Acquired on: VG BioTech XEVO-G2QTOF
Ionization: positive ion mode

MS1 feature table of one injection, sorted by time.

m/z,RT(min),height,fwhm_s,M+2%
497.282,7.78,2.4e2,4,-
293.187,7.78,1.6e2,2,-
269.218,7.78,1.4e2,4,-
148.061,7.78,1.2e2,3,-
184.982,7.79,2.8e2,5,-
525.212,7.79,2.6e2,5,-
113.017,7.79,1.9e2,6,-
454.256,7.79,1.3e2,3,-
130.049,7.80,1.5e2,3,-
532.331,7.81,3.1e2,5,-
111.522,7.81,3.0e2,14,-
251.199,7.81,1.9e2,1,-
188.956,7.81,1.8e2,13,-
269.209,7.81,1.6e2,4,-
514.307,7.81,1.8e2,2,-
281.243,7.81,1.4e2,3,-
158.964,7.83,2.7e2,4,-
504.290,7.83,1.5e2,2,-
91.503,7.83,1.2e2,5,-
281.249,7.83,3.1e2,2,-
142.124,7.84,1.6e2,4,-
224.160,7.84,1.9e2,2,-
514.330,7.84,1.3e2,5,-
90.504,7.85,3.1e2,3,-
469.261,7.85,5.2e2,5,-
139.987,7.85,3.2e2,2,-
507.209,7.85,1.5e2,5,-
533.328,7.85,1.4e2,2,-
319.298,7.86,6.8e2,4,-
184.986,7.86,3.6e2,10,-
319.311,7.86,2.9e2,5,-
112.518,7.86,2.6e2,2,-
199.166,7.86,1.2e2,7,-
504.301,7.87,2.0e2,4,-
283.163,7.87,1.6e2,3,-
158.961,7.87,2.4e2,7,-
283.607,7.87,2.2e2,4,-
269.210,7.87,1.9e2,4,-
471.280,7.87,1.6e2,4,-
149.931,7.87,1.4e2,9,-
169.974,7.87,1.4e2,9,-
141.986,7.87,1.2e2,8,-
525.231,7.88,5.7e2,5,-
415.228,7.88,5.4e2,4,-
487.284,7.88,2.2e2,6,-
156.991,7.88,1.9e2,5,-
131.533,7.91,1.3e2,9,-
518.334,7.91,1.2e2,11,-
345.212,7.92,1.5e2,5,-
190.961,7.92,1.4e2,8,-
327.200,7.93,3.8e2,5,-
489.314,7.93,3.0e2,8,-
489.295,7.93,2.2e2,8,-
525.241,7.93,1.8e2,4,-
296.121,7.95,6.6e2,6,-
958.540,7.95,4.4e2,6,-
511.228,7.95,2.7e2,4,-
276.610,7.95,2.5e2,5,-
265.160,7.95,2.1e2,8,-
541.330,7.95,1.9e2,5,-
483.243,7.95,1.3e2,11,-
435.249,7.97,7.6e2,7,-
275.608,7.97,7.6e2,5,-
123.080,7.97,7.5e2,6,-
297.121,7.97,6.0e2,4,-
499.233,7.97,4.8e2,5,-
258.634,7.97,3.9e2,6,-
469.257,7.97,3.7e2,5,-
407.294,7.97,2.8e2,4,-
455.280,7.97,2.2e2,4,-
418.241,7.97,1.8e2,7,-
151.075,7.97,1.4e2,5,-
963.497,7.98,1.7e2,5,-
514.315,8.01,3.1e2,4,-
472.308,8.01,2.6e2,3,-
438.278,8.01,1.8e2,5,-
251.204,8.04,1.6e2,6,-
141.981,8.04,1.6e2,4,-
169.971,8.04,1.3e2,3,-
493.230,8.04,2.5e2,6,-
128.106,8.04,1.2e2,3,-
153.123,8.05,1.3e2,1,-
156.991,8.05,1.3e2,6,-
90.506,8.05,3.4e2,6,-
139.988,8.05,3.1e2,16,-
186.982,8.05,2.7e2,2,-
130.050,8.05,1.6e2,6,-
199.167,8.06,1.6e2,1,-
295.230,8.06,1.5e2,2,-
451.254,8.06,2.9e2,1,-
110.019,8.06,2.3e2,1,-
113.014,8.06,2.1e2,1,-
279.231,8.06,1.5e2,11,-
121.063,8.06,1.3e2,2,-
504.293,8.06,1.3e2,2,-
129.127,8.07,2.3e2,3,-
91.504,8.07,1.9e2,6,-
139.984,8.07,1.6e2,1,-
141.986,8.07,1.3e2,4,-
135.079,8.07,2.2e2,10,-
182.964,8.07,1.4e2,3,-
546.323,8.08,3.3e2,2,-
516.333,8.08,2.9e2,3,-
471.285,8.08,1.5e2,2,-
153.134,8.08,1.2e2,1,-
525.228,8.08,1.9e2,3,-
209.188,8.08,1.3e2,3,-
509.227,8.09,1.7e2,2,-
295.223,8.09,1.6e2,2,-
147.931,8.09,1.8e2,7,-
94.045,8.09,1.8e2,4,-
123.080,8.10,1.4e2,3,-
431.221,8.10,5.0e2,5,-
413.204,8.10,1.6e2,3,-
111.116,8.10,1.3e2,2,-
431.225,8.11,5.6e2,3,-
163.038,8.11,2.0e2,3,-
176.093,8.11,1.8e2,4,-
190.956,8.11,1.4e2,3,-
500.337,8.12,7.3e2,6,-
473.310,8.12,3.9e2,6,-
420.259,8.12,2.8e2,2,-
167.142,8.12,1.3e2,7,-
288.121,8.13,3.0e2,1,-
523.213,8.13,2.9e2,5,-
432.213,8.13,2.6e2,3,-
501.351,8.13,1.5e2,7,-
494.240,8.13,1.4e2,4,-
224.167,8.13,1.2e2,5,-
401.248,8.14,7.2e2,3,-
926.568,8.14,3.9e2,3,-
941.539,8.14,1.6e2,6,-
962.486,8.14,1.3e2,5,-
279.139,8.14,1.2e2,5,-
451.250,8.16,6.2e2,6,-
391.263,8.16,5.6e2,6,-
285.187,8.16,4.2e2,6,-
959.466,8.16,3.7e2,6,-
407.226,8.16,3.6e2,7,-
922.551,8.16,3.4e2,6,82
247.149,8.16,2.4e2,5,-
407.214,8.16,2.3e2,6,-
284.179,8.16,2.1e2,6,-
925.558,8.16,1.8e2,6,-
113.015,8.16,1.6e2,8,-
177.094,8.16,1.5e2,5,-
498.236,8.20,2.8e2,4,-
135.083,8.20,1.9e2,8,-
500.286,8.20,1.9e2,7,-
993.495,8.20,1.7e2,5,-
263.120,8.21,5.2e2,7,-
251.201,8.21,4.3e2,6,-
469.253,8.21,3.4e2,16,-
149.132,8.21,2.3e2,8,-
121.101,8.21,1.8e2,4,-
455.290,8.21,1.8e2,7,-
165.982,8.21,1.3e2,8,-
195.998,8.21,1.2e2,6,-
171.146,8.21,1.2e2,10,-
504.309,8.23,5.8e2,5,-
135.116,8.23,2.8e2,5,-
90.504,8.23,2.8e2,11,-
515.309,8.23,2.4e2,4,-
295.217,8.23,2.4e2,4,-
506.317,8.23,1.7e2,3,-
148.059,8.23,1.4e2,7,-
569.324,8.23,1.3e2,7,-
922.530,8.23,1.2e2,8,-
526.264,8.24,3.4e2,2,-
437.279,8.24,2.6e2,3,-
433.231,8.24,2.0e2,4,-
141.982,8.24,1.9e2,3,-
205.193,8.24,1.2e2,5,-
268.176,8.25,2.4e2,6,-
472.298,8.25,1.9e2,2,-
518.346,8.25,3.4e2,3,-
281.249,8.25,1.8e2,10,-
417.245,8.26,7.9e2,9,-
453.260,8.26,6.7e2,2,-
285.194,8.26,3.1e2,3,-
511.246,8.26,2.9e2,4,-
399.237,8.26,2.1e2,2,-
419.263,8.26,2.6e2,3,-
925.543,8.26,1.6e2,2,-
409.232,8.26,1.5e2,4,-
128.105,8.26,1.5e2,2,-
171.102,8.27,4.4e2,4,-
455.280,8.27,3.4e2,3,-
419.256,8.27,2.6e2,2,-
409.239,8.27,2.2e2,5,-
176.094,8.27,1.9e2,2,-
135.079,8.27,1.9e2,3,-
493.213,8.27,1.3e2,2,-
169.082,8.27,3.5e2,2,-
435.235,8.27,2.9e2,2,-
483.228,8.27,1.8e2,2,-
113.017,8.27,1.8e2,2,-
143.958,8.27,1.5e2,3,-
286.191,8.27,1.4e2,8,-
469.288,8.27,1.3e2,2,-
